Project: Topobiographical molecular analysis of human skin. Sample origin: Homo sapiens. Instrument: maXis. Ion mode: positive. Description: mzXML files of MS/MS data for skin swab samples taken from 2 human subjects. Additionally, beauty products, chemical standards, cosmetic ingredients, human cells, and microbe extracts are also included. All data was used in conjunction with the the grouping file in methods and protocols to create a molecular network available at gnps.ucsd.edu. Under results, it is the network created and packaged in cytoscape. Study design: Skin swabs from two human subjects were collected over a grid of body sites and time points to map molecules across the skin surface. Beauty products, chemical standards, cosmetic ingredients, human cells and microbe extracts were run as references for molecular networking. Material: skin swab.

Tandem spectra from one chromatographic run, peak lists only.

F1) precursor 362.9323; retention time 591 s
**major, over 20%** 105.034, 128.966, 158.964, 163.076, 164.080, 226.958, 243.099, 296.863, 361.145

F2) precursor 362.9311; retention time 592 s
**minor, up to 20%** 106.036, 159.970, 191.915, 226.949, 243.093, 244.939
**major, over 20%** 105.032, 158.964, 163.075, 164.078, 179.090

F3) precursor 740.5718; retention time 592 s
**major, over 20%** 108.087, 115.076, 117.093, 157.130, 166.134, 175.132, 186.119, 233.177, 380.250, 389.249, 429.281, 447.290, 467.312, 505.335, 563.378, 621.422, 623.429, 679.455, 680.460, 734.206, 734.542, 734.884, 735.224, 736.195, 737.501, 738.507

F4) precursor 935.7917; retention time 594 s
**minor, up to 20%** 112.085, 121.104, 125.099, 153.132, 205.158, 226.948, 243.212, 261.222, 262.227, 337.268, 526.471, 600.503, 604.555, 619.529, 884.800, 903.142, 917.773, 919.786, 931.689, 935.802
**major, over 20%** 599.506, 601.519, 602.520, 881.760, 882.763, 883.759, 899.777, 917.784

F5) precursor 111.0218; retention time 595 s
**minor, up to 20%** 89.009, 98.961, 99.940, 104.077
**major, over 20%** 91.009, 94.857, 100.014, 100.956, 101.010, 109.018, 111.019

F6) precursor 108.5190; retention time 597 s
**major, over 20%** 90.006, 97.015, 98.014, 99.014
